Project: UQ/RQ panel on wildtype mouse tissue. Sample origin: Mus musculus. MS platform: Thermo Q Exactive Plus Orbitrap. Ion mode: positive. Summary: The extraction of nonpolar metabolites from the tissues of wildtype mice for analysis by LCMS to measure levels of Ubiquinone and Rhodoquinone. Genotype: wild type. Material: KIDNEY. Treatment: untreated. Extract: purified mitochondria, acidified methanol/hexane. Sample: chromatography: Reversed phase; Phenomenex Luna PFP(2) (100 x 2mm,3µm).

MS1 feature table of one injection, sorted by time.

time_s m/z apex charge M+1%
138 748.603 6.9e4 - -
138 864.570 3.3e4 - -
138 860.493 4.7e4 - -
139 858.530 7.0e4 - -
139 722.611 3.6e4 - -
140 878.578 4.4e4 - -
140 950.535 3.3e4 - -
140 832.245 5.3e4 - -
140 892.512 3.6e4 - -
140 942.483 3.6e4 - -
140 748.604 7.7e4 - -
140 802.551 4.9e4 1 57
140 853.541 4.1e4 - -
140 860.495 4.6e4 - -
140 914.584 4.1e4 - -
140 864.571 3.5e4 - -
140 823.629 3.6e4 - -
141 773.591 4.6e4 - -
141 927.530 5.4e4 - -
141 868.469 3.8e4 - -
141 942.481 3.3e4 - -
142 802.569 4.7e4 - -
142 850.479 4.1e4 - -
142 860.490 4.0e4 - -
142 878.571 4.4e4 - -
143 852.522 5.7e4 - -
143 927.524 4.5e4 - -
143 931.609 3.9e4 1 59
143 716.533 3.5e4 - -
143 878.585 3.9e4 - -
143 862.623 3.2e4 - -
143 931.619 4.1e4 - -
144 903.587 5.4e4 - -
144 854.571 4.0e4 - -
144 799.541 5.7e4 - -
144 943.489 4.2e4 1 62
144 927.522 4.5e4 - -
145 878.570 4.2e4 - -
145 748.624 7.5e4 - -
145 926.530 4.9e4 - -
146 944.493 3.5e4 - -
146 931.606 4.4e4 - -
146 866.448 3.6e4 - -
146 864.578 3.3e4 - -
146 773.584 5.6e4 - -
147 942.477 3.6e4 - -
147 868.467 3.9e4 - -
147 882.500 3.7e4 - -
147 884.521 6.9e4 - -
147 743.572 3.7e4 - -
148 802.550 4.1e4 - -
148 927.530 4.7e4 - -
148 861.536 3.4e4 - -
148 860.491 4.2e4 - -
149 862.641 8.0e4 - -
149 823.629 3.8e4 - -
149 863.579 5.4e4 - -
149 722.609 3.3e4 - -
149 748.603 7.4e4 - -
149 860.522 4.1e4 - -
150 860.493 4.2e4 - -
150 858.531 7.1e4 - -
150 957.523 4.1e4 - -
150 823.616 3.8e4 - -
150 854.583 4.1e4 - -
150 931.616 4.4e4 - -
151 852.522 5.5e4 - -
151 914.588 3.6e4 - -
151 878.576 4.6e4 - -
151 868.477 3.9e4 - -
151 884.538 8.1e4 - -
151 858.560 5.8e4 - -
151 773.583 5.5e4 - -
151 850.480 4.4e4 - -
151 891.600 5.2e4 - -
151 824.609 3.4e4 - -
151 823.626 3.6e4 - -
152 748.623 8.3e4 - -
152 860.490 4.2e4 - -
152 884.519 6.4e4 - -
153 859.532 9.4e4 - -
153 914.590 3.6e4 - -
153 927.529 4.9e4 - -
153 858.530 6.7e4 - -
153 935.542 4.2e4 - -
153 868.490 3.6e4 - -
153 802.550 4.4e4 - -
153 823.629 3.9e4 - -
153 874.532 3.3e4 - -
154 914.582 3.7e4 - -
155 866.468 3.5e4 - -
155 931.613 3.9e4 - -
156 957.531 3.4e4 - -
156 824.620 3.2e4 - -
156 860.522 4.0e4 - -
156 748.622 9.0e4 - -
156 773.587 5.5e4 - -
156 878.568 5.0e4 - -
157 863.566 6.1e4 - -
157 942.484 3.8e4 - -
157 868.501 4.1e4 - -
157 852.523 5.3e4 - -
157 891.594 3.9e4 - -
157 931.588 3.2e4 - -
157 884.519 6.5e4 - -
158 886.544 5.3e4 - -
158 878.578 4.5e4 - -
158 914.591 3.8e4 - -
158 931.580 4.1e4 - -
158 824.624 4.2e4 - -
158 833.244 4.5e4 - -
159 908.627 6.8e4 - -
159 891.564 4.0e4 - -
159 861.625 3.2e4 - -
159 949.512 3.6e4 - -
159 862.646 5.9e4 - -
159 872.548 5.6e4 - -
159 872.694 5.4e4 - -
159 802.544 8.5e4 - -
159 927.751 8.0e4 - -
159 839.563 7.5e4 - -
159 860.640 6.4e4 - -
159 922.720 4.9e4 - -
159 799.539 6.2e4 - -
159 722.607 4.5e4 - -
159 935.540 4.3e4 - -
159 896.560 3.9e4 - -
159 869.545 3.4e4 - -
159 864.627 3.2e4 - -
159 742.567 1.2e5 1 48
160 882.590 4.0e4 - -
160 827.557 3.2e4 - -
160 842.602 8.3e4 1 49
160 797.605 5.8e4 - -
160 803.545 4.8e4 - -
160 862.621 4.8e4 - -
160 870.548 3.9e4 1 62
160 800.654 3.6e4 - -
160 619.499 9.4e4 - -
160 896.534 3.8e4 - -
160 854.573 7.0e4 - -
160 892.515 4.1e4 - -
160 722.592 3.8e4 - -
160 843.599 3.3e4 - -
160 873.557 4.6e4 - -
160 874.533 4.1e4 - -
160 918.554 3.9e4 1 67
160 748.621 1.2e5 - -
160 852.536 6.6e4 1 56
160 899.737 6.1e4 - -
160 620.511 3.6e4 - -
161 844.513 7.2e4 - -
161 958.520 3.8e4 - -
161 692.548 3.2e4 - -
161 914.570 4.5e4 - -
161 773.591 7.1e4 - -
161 850.504 4.0e4 - -
161 862.645 5.7e4 - -
161 722.609 4.0e4 - -
161 716.534 3.7e4 - -
161 868.500 3.4e4 - -
161 824.610 3.2e4 - -
162 850.500 3.5e4 1 63
162 845.523 4.7e4 1 53
162 860.512 3.7e4 - -
162 841.575 7.3e4 - -
162 863.568 5.3e4 - -
162 823.621 5.0e4 - -
162 942.489 3.7e4 - -
162 855.564 3.3e4 - -
162 881.591 3.2e4 - -
162 913.571 8.2e4 1 45
162 931.585 3.5e4 - -
163 883.523 9.3e4 1 81
163 722.597 3.4e4 - -
163 878.572 5.2e4 - -
163 891.578 4.4e4 - -
163 935.543 4.5e4 - -
164 797.602 5.1e4 - -
164 868.514 4.0e4 - -
164 722.612 3.2e4 - -
164 914.585 3.8e4 - -
164 862.646 4.0e4 - -
164 850.491 3.9e4 - -
164 892.511 3.8e4 - -
164 927.531 4.8e4 - -
165 826.553 4.5e4 - -
165 824.610 3.3e4 - -
165 864.557 3.4e4 - -
165 878.580 4.8e4 - -
165 860.526 4.2e4 1 66
165 850.511 3.4e4 - -
166 860.620 4.0e4 - -
166 862.622 3.2e4 - -
166 935.531 4.2e4 - -
166 863.564 6.0e4 1 58
166 858.561 5.5e4 - -
166 854.574 5.5e4 - -
166 914.564 3.5e4 - -
167 908.634 6.3e4 - -
167 773.590 6.3e4 - -
167 891.598 4.6e4 - -
167 853.543 3.4e4 - -
167 823.630 3.5e4 - -
167 870.564 3.2e4 - -
167 748.621 8.8e4 - -
167 944.481 3.6e4 - -
168 881.614 5.5e4 - -
168 842.585 3.5e4 - -
168 943.493 3.5e4 - -
168 914.582 3.9e4 - -
168 858.532 7.8e4 - -
168 926.531 4.5e4 - -
168 927.752 5.7e4 - -
168 868.514 3.2e4 - -
169 935.538 4.5e4 - -
169 842.601 3.4e4 1 54
169 926.541 4.5e4 - -
169 918.567 3.3e4 - -
169 896.538 3.4e4 - -
169 908.638 5.9e4 - -
169 832.245 4.9e4 - -
169 824.627 3.3e4 - -
170 845.544 4.0e4 - -
170 842.589 3.4e4 - -
170 858.563 6.8e4 - -
170 896.534 3.5e4 - -
170 852.522 5.2e4 - -
170 850.489 4.3e4 - -
170 868.502 3.7e4 - -
170 860.527 4.1e4 - -
171 903.583 5.5e4 - -
171 891.565 4.6e4 - -
171 841.572 5.3e4 - -
171 852.535 5.7e4 - -
171 931.607 4.0e4 - -
171 741.527 3.9e4 - -
171 914.588 3.5e4 - -
172 868.525 3.3e4 - -
172 895.551 3.5e4 - -
172 892.513 3.3e4 - -
172 878.571 5.7e4 - -
172 722.593 3.4e4 - -
172 860.518 4.1e4 - -
172 862.622 3.6e4 - -
172 882.619 3.6e4 - -
173 868.523 3.6e4 - -
173 797.603 4.4e4 - -
173 806.252 6.5e4 - -
173 926.535 5.0e4 - -
173 931.588 4.0e4 - -
174 860.619 4.0e4 - -
174 850.511 3.5e4 - -
174 958.520 3.5e4 - -
174 824.622 3.4e4 - -
174 908.609 5.1e4 - -
174 858.568 8.6e4 - -
175 748.622 9.5e4 - -
175 896.535 4.7e4 - -
175 743.574 3.9e4 - -
175 722.593 3.8e4 - -
175 773.589 6.5e4 - -
175 845.532 5.2e4 - -
175 802.549 4.9e4 - -
175 842.601 5.5e4 - -
175 826.563 5.4e4 - -
175 874.533 4.7e4 - -
175 844.518 8.2e4 - -
175 899.733 4.6e4 - -
175 882.499 3.7e4 - -
175 852.544 5.4e4 1 54
175 823.631 4.3e4 - -
175 882.591 3.5e4 - -
176 942.491 3.2e4 - -
176 841.574 6.5e4 - -
176 797.593 4.1e4 - -
176 914.584 3.8e4 - -
176 870.555 3.5e4 - -
176 899.743 4.0e4 - -
176 964.522 3.3e4 - -
176 892.519 3.7e4 - -
177 927.751 6.3e4 - -
177 852.534 5.7e4 - -
177 842.604 4.6e4 - -
177 861.541 3.8e4 - -
177 722.611 3.4e4 - -
177 891.585 4.3e4 - -
177 824.611 3.6e4 - -
177 850.488 5.0e4 - -
177 922.539 4.6e4 - -
177 878.580 4.1e4 - -
177 823.630 4.0e4 - -
177 860.644 3.8e4 - -
177 743.569 3.7e4 - -
177 896.538 3.6e4 - -
178 842.592 4.2e4 1 50
178 864.566 3.9e4 - -
178 931.586 3.8e4 - -
178 868.522 3.6e4 - -
178 765.544 8.5e4 - -
179 860.620 3.5e4 - -
179 860.527 5.1e4 - -
179 876.555 1.3e5 - -
179 773.580 5.4e4 - -
179 914.576 3.8e4 - -
180 799.539 4.4e4 - -
180 944.496 3.2e4 - -
180 931.603 3.5e4 - -
181 864.555 4.0e4 - -
183 860.643 4.1e4 - -
183 943.492 3.9e4 - -
184 823.624 3.8e4 - -
186 927.526 3.9e4 - -
188 870.564 3.7e4 - -
189 927.745 5.5e4 - -
189 797.599 3.9e4 - -
189 850.513 4.0e4 - -
190 895.553 4.4e4 - -
190 863.564 6.1e4 - -
190 878.570 5.7e4 - -
190 896.551 4.5e4 - -
190 860.515 3.2e4 - -
192 926.541 5.0e4 - -
192 878.577 4.7e4 - -
192 868.527 4.1e4 - -
193 852.536 4.6e4 - -
193 851.503 3.3e4 - -
193 858.543 6.9e4 - -
195 884.529 8.0e4 - -
196 765.549 6.9e4 - -
196 927.533 4.2e4 - -
196 882.497 3.3e4 - -
196 606.551 3.8e4 - -
198 923.543 3.4e4 1 72
199 890.564 9.3e4 - -
199 861.523 3.4e4 - -
202 935.535 3.4e4 - -
203 892.515 4.2e4 - -
204 894.546 6.8e4 - -
204 926.549 4.0e4 - -
205 850.498 3.6e4 - -
206 826.556 4.9e4 - -
206 914.584 3.9e4 - -
206 862.624 3.3e4 - -
208 896.557 3.7e4 - -
208 775.552 4.1e4 - -
209 797.610 3.7e4 - -
209 881.594 3.6e4 - -
210 922.541 5.5e4 1 64
210 895.555 4.4e4 - -
210 949.515 3.4e4 - -
211 845.538 5.0e4 1 48
211 765.554 5.4e4 - -
211 861.529 3.4e4 - -
213 850.498 4.6e4 1 51
214 858.533 8.9e4 - -
214 807.325 3.9e4 - -
214 869.550 4.1e4 - -
216 886.541 6.0e4 - -
216 927.748 5.6e4 - -
216 773.580 5.2e4 - -
216 892.519 3.4e4 - -
216 878.572 6.0e4 1 33
216 896.561 3.4e4 - -
216 802.555 3.2e4 - -
217 748.598 6.9e4 - -
217 927.762 5.8e4 - -
217 863.563 5.6e4 - -
217 842.597 3.7e4 - -
219 864.557 3.7e4 - -
220 890.577 1.1e5 - -
220 850.514 4.0e4 - -
221 941.483 3.8e4 - -
221 891.533 4.4e4 - -
223 852.541 5.0e4 - -
223 765.532 4.8e4 - -
224 832.252 5.3e4 - -
224 871.560 3.3e4 - -
225 874.531 4.7e4 1 74
225 870.567 3.5e4 - -
225 882.499 3.6e4 - -
227 826.567 4.5e4 - -
227 860.619 3.9e4 - -
227 892.528 3.6e4 - -
227 861.523 3.4e4 - -
227 870.552 4.6e4 - -
227 891.574 4.4e4 - -
228 927.536 4.1e4 - -
228 903.582 6.0e4 - -
229 761.216 5.6e4 - -
230 859.531 1.1e5 - -
230 890.587 1.0e5 - -
230 817.730 1.1e5 - -
230 861.541 3.3e4 - -
231 601.521 6.9e4 - -
232 624.506 1.1e5 - -
232 877.555 6.8e4 - -
232 600.512 5.6e4 - -
232 931.604 3.6e4 - -
233 896.536 3.5e4 - -
